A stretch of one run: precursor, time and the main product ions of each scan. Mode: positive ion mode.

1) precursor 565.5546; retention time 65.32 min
mass/charge         Relative intensity
=======================================
113.053             14
127.070             16
141.083             21
155.102             20
169.116             19
183.134             25
197.174             19
239.255             16
253.259             39
291.336             43
297.309             48
309.318             100
537.740             20
547.640             37

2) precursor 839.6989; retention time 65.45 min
mass/charge         Relative intensity
=======================================
183.999             100
656.797             2
762.647             6
779.745             11
780.749             33
792.704             11
821.817             27

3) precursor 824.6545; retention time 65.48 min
mass/charge         Relative intensity
=======================================
183.979             100
184.824             3
264.269             3
641.610             5
643.749             5
644.829             3
661.766             4
683.685             20
701.767             2
764.690             6
765.634             30
781.653             35
807.023             2

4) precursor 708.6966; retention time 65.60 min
mass/charge         Relative intensity
=======================================
184.061             5
407.459             4
409.352             20
411.462             8
575.599             3
603.693             17
632.730             76
645.822             4
650.687             100
651.628             4
652.623             8
663.563             56
690.881             11
691.714             13

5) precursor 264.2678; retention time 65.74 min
mass/charge         Relative intensity
=======================================
81.093              3
82.102              9
121.053             7
132.078             100
133.066             63
204.137             3
220.264             3
222.173             3
245.291             9
246.242             12
247.171             10

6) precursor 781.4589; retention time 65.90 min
mass/charge         Relative intensity
=======================================
340.016             18
389.469             40
406.463             4
407.453             100
763.440             4
764.456             20

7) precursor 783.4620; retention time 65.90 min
mass/charge         Relative intensity
=======================================
184.084             11
340.049             18
342.106             11
389.470             41
391.468             31
407.482             100
408.500             67
409.498             72
599.705             12
723.625             73
724.653             47
764.891             10
765.718             29
766.530             44

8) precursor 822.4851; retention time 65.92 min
mass/charge         Relative intensity
=======================================
183.974             100
264.306             2
462.501             11
508.340             2
526.527             3
554.450             5
639.806             4
642.813             4
660.862             3
681.789             3
724.527             3
762.780             11
763.690             54
804.869             2

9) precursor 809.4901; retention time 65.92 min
mass/charge         Relative intensity
=======================================
125.000             2
146.982             25
184.073             77
185.077             4
586.592             2
603.533             5
604.545             3
625.514             9
626.584             100
749.500             3
750.578             42

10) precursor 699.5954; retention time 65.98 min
mass/charge         Relative intensity
=======================================
357.323             53
375.354             15
385.343             4
429.368             100
447.438             2
681.627             48

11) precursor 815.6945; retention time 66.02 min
mass/charge         Relative intensity
=======================================
184.018             100
184.979             14
185.992             4
797.773             19

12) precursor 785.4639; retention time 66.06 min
mass/charge         Relative intensity
=======================================
184.031             100
342.178             6
392.403             12
393.473             12
409.502             31
601.735             14
602.700             8
644.876             6
661.758             6
725.663             97
726.663             34
766.807             11
767.813             28
768.679             12

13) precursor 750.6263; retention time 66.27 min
mass/charge         Relative intensity
=======================================
184.073             100
185.077             25
186.078             10
626.584             10

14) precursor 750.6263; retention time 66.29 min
mass/charge         Relative intensity
=======================================
184.019             100
185.032             26
186.042             9
364.345             9
369.454             3
387.336             4
390.318             9
626.693             57
732.828             5
733.804             3

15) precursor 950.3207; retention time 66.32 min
mass/charge         Relative intensity
=======================================
149.045             19
167.055             3
177.077             3
184.073             42
207.032             24
209.011             10
221.084             32
223.064             69
225.043             100
239.094             10
251.095             48
281.052             16
285.011             3
299.062             18

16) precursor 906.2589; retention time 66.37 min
mass/charge         Relative intensity
=======================================
149.045             44
221.085             68
225.043             38
239.095             24
266.999             9
281.051             44
285.010             29
299.062             39
341.018             67
355.070             100
359.029             68
400.985             18
415.037             21
429.089             34

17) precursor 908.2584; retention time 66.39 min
mass/charge         Relative intensity
=======================================
149.045             71
221.084             96
225.043             61
239.095             36
281.051             55
285.009             36
299.062             55
341.017             73
343.016             41
355.070             100
356.070             53
357.068             57
359.029             68
361.026             41

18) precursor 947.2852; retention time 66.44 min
mass/charge         Relative intensity
=======================================
520.447             25
763.726             23
815.794             57
816.785             37
835.822             37
860.567             23
861.737             79
862.771             90
886.755             25
887.713             100
888.702             68
889.627             30
928.824             74
929.925             73

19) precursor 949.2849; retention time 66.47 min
mass/charge         Relative intensity
=======================================
492.396             11
520.570             18
766.942             11
809.721             15
817.738             24
837.651             11
863.669             13
864.763             64
886.358             13
888.751             27
889.762             100
890.816             26
931.331             59
932.189             22

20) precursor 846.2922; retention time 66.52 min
mass/charge         Relative intensity
=======================================
146.982             16
149.045             48
167.055             9
184.073             84
207.032             14
221.084             100
225.043             73
239.095             38
281.051             36
295.103             20
299.062             33
355.070             12
663.569             14
787.561             22

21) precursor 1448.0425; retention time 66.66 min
mass/charge         Relative intensity
=======================================
575.583             13
577.605             10
717.691             9
845.550             14
849.536             12
853.579             40
855.552             40
871.496             66
873.667             100
875.448             10
881.446             27
899.655             45
1429.584            9
1430.470            9

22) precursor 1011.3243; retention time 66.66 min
mass/charge         Relative intensity
=======================================
221.082             3
223.062             3
225.044             3
237.079             100
238.080             19
239.076             18
311.097             4
312.100             2
388.030             4
390.032             3

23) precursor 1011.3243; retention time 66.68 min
mass/charge         Relative intensity
=======================================
237.043             100
237.998             36
239.051             19
311.101             13
312.258             11
313.190             8
355.258             11
371.226             11
385.108             9
430.171             9
830.194             8
952.814             9
994.060             26
994.991             12

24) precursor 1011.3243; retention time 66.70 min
mass/charge         Relative intensity
=======================================
237.065             100
238.026             49
311.156             14
355.126             11
356.062             8
372.176             10
460.197             7
608.372             8
756.445             8
830.414             8
950.128             8
951.972             9
993.178             30
994.094             40

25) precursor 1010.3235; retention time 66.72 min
mass/charge         Relative intensity
=======================================
237.001             100
311.107             18
355.090             16
371.230             8
429.131             9
459.299             9
533.215             11
607.397             8
836.929             8
922.859             8
937.137             8
951.115             11
992.103             24
993.019             14

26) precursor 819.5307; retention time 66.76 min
mass/charge         Relative intensity
=======================================
184.106             11
322.034             17
463.563             100
634.725             9
678.871             2
759.716             4
760.699             10
802.007             9
802.639             11

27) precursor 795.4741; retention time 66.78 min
mass/charge         Relative intensity
=======================================
183.952             54
185.081             4
339.966             11
403.385             46
421.411             100
612.733             8
653.673             8
654.661             15
735.581             76
736.617             56
739.721             3
776.802             5
777.945             16
778.639             13

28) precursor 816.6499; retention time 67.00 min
mass/charge         Relative intensity
=======================================
184.023             100
185.018             18
186.060             3
632.821             4
675.938             2
676.777             28
758.766             6
799.251             2
799.965             10

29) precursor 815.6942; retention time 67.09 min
mass/charge         Relative intensity
=======================================
184.013             100
185.006             11
185.992             3
674.647             2
797.802             21

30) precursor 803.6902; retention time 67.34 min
mass/charge         Relative intensity
=======================================
184.026             100
184.998             17
186.041             7
661.886             2
662.709             32
679.811             3
680.766             7
743.619             3
745.643             3
784.895             5
785.831             22

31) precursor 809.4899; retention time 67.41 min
mass/charge         Relative intensity
=======================================
340.085             16
417.505             55
435.502             100
750.795             5
791.899             4
792.661             13

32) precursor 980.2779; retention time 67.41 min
mass/charge         Relative intensity
=======================================
149.045             90
221.084             100
225.043             58
239.095             36
281.051             92
282.051             35
299.062             85
341.018             65
342.017             36
355.070             87
356.071             41
359.028             77
360.029             43
415.036             37

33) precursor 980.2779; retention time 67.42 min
mass/charge         Relative intensity
=======================================
149.045             78
221.084             90
225.043             59
239.095             36
281.051             100
285.010             36
299.062             85
341.018             83
344.977             20
355.070             94
359.029             83
400.985             17
415.037             46
429.089             25

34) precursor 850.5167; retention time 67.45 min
mass/charge         Relative intensity
=======================================
183.984             81
492.490             2
666.821             5
667.678             10
709.859             3
790.707             98
791.700             100
807.730             4
832.906             4

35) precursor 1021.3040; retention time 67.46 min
mass/charge         Relative intensity
=======================================
184.073             72
328.961             13
329.960             34
330.961             84
388.033             11
389.034             34
390.034             100
496.546             38
497.549             31
524.576             36
525.580             40
783.626             7
819.578             9
820.584             19

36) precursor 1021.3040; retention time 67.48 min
mass/charge         Relative intensity
=======================================
330.090             7
331.024             18
389.115             9
390.111             29
496.702             49
524.713             58
525.740             51
838.811             18
925.329             6
960.572             6
961.697             69
962.738             100
1002.996            8
1004.097            12

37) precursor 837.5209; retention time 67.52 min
mass/charge         Relative intensity
=======================================
146.982             13
184.074             9
614.623             2
632.634             2
653.601             6
654.615             100
778.608             35

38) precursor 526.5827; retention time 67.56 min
mass/charge         Relative intensity
=======================================
507.789             100
508.741             6

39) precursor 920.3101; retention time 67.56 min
mass/charge         Relative intensity
=======================================
125.000             9
149.045             10
184.073             100
185.077             10
207.033             2
221.084             14
225.043             13
239.095             6
281.051             6
299.061             5

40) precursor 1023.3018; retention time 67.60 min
mass/charge         Relative intensity
=======================================
390.063             34
490.409             12
497.714             12
498.598             20
525.663             24
526.638             24
707.645             12
920.358             15
962.586             36
963.749             100
964.773             41
965.906             13
1005.143            49
1005.985            37

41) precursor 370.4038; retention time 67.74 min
mass/charge         Relative intensity
=======================================
105.975             2
135.071             2
204.241             2
244.222             4
258.249             3
260.317             3
328.733             4
352.426             100
353.346             24
355.217             4

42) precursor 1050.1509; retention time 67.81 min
mass/charge         Relative intensity
=======================================
268.300             3
296.332             2
524.577             50
525.580             100
526.583             51

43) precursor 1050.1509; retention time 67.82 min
mass/charge         Relative intensity
=======================================
524.741             54
525.704             100
526.666             48

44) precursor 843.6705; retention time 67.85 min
mass/charge         Relative intensity
=======================================
184.028             100
184.990             17
186.037             5
702.826             6
783.891             4
784.785             4
807.987             3
825.276             4
825.920             34
826.744             2

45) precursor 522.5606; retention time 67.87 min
mass/charge         Relative intensity
=======================================
211.226             5
234.153             5
256.322             11
300.347             14
324.252             6
406.346             6
462.545             11
463.388             11
464.232             6
477.545             5
487.524             6
492.917             10
504.563             100
505.581             50

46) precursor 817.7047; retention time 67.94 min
mass/charge         Relative intensity
=======================================
183.990             100
184.950             25
185.972             8
799.787             25

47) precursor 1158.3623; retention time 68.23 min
mass/charge         Relative intensity
=======================================
237.077             81
238.061             52
311.129             76
312.096             42
355.136             78
370.227             40
504.311             42
575.538             46
607.399             47
609.836             96
678.663             41
976.972             46
1101.170            100
1152.822            71

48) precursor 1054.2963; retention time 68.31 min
mass/charge         Relative intensity
=======================================
149.045             62
221.084             79
225.043             52
239.095             29
266.999             13
281.051             71
285.009             39
299.062             65
341.018             56
344.977             17
355.070             100
359.029             56
400.984             21
415.037             34

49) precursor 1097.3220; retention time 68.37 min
mass/charge         Relative intensity
=======================================
443.354             11
490.430             12
592.528             13
808.876             12
1035.241            11
1036.290            10
1037.342            13
1038.132            12
1043.166            9
1070.932            10
1079.253            100
1080.173            44
1087.931            9
1088.961            10

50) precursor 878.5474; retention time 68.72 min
mass/charge         Relative intensity
=======================================
184.085             34
437.689             19
492.389             17
604.735             29
640.584             29
695.696             32
737.852             100
810.737             16
818.789             39
819.801             82
835.824             41
838.703             18
860.076             27
860.932             87

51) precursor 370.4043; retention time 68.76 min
mass/charge         Relative intensity
=======================================
161.125             5
162.160             3
189.215             3
204.109             3
205.132             2
220.243             3
233.210             3
234.284             2
244.227             7
248.281             2
258.305             4
274.199             3
310.329             3
352.423             100

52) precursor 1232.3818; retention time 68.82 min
mass/charge         Relative intensity
=======================================
281.303             35
311.189             45
312.365             51
429.264             57
445.197             38
503.483             37
601.189             49
680.917             35
682.082             100
825.666             35
848.541             42
904.316             48
1187.153            34
1215.323            93

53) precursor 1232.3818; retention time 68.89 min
mass/charge         Relative intensity
=======================================
266.159             18
311.124             17
355.158             24
371.336             20
459.332             25
681.084             22
839.012             36
948.066             29
962.963             18
1025.931            18
1065.894            29
1171.602            22
1173.124            25
1214.346            100

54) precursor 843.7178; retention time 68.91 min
mass/charge         Relative intensity
=======================================
184.003             100
185.021             17
521.579             5
522.565             15
523.766             7
524.659             9
548.632             7
572.633             8
574.710             9
575.659             10
576.620             19
784.736             6
825.922             36
826.824             31

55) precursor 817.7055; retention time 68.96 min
mass/charge         Relative intensity
=======================================
183.971             100
184.980             23
185.992             8
799.818             25

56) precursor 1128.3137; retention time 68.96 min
mass/charge         Relative intensity
=======================================
149.045             81
221.084             100
225.043             72
239.095             34
281.051             69
285.009             48
299.062             64
300.062             22
341.018             62
342.018             25
355.070             95
356.070             41
359.028             68
360.028             27

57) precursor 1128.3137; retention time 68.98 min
mass/charge         Relative intensity
=======================================
149.045             67
221.085             97
225.043             70
239.095             38
281.051             81
285.010             47
299.062             69
341.018             74
344.977             20
355.070             100
359.029             71
400.985             24
415.037             32
429.088             21

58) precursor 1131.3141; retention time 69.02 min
mass/charge         Relative intensity
=======================================
149.045             100
221.084             61
225.043             64
239.095             25
266.999             21
281.051             49
282.052             25
285.009             47
299.062             50
300.062             24
341.017             30
344.977             21
355.069             21
359.029             36

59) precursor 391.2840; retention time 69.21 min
mass/charge         Relative intensity
=======================================
113.046             28
148.942             100
166.947             21
261.044             18
279.109             100
373.448             3

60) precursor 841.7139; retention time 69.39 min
mass/charge         Relative intensity
=======================================
184.026             100
781.791             7
782.783             11
783.775             5
823.803             34

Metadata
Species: Homo sapiens
MS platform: LTQ Orbitrap Velos
Sample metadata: material: primary lung fibroblasts; method: lipidomics LC-MS/MS, positive mode, HSS T3, LTQ Orbitrap Velos; time: 48 h; treatment: mock infection (no virus)
Data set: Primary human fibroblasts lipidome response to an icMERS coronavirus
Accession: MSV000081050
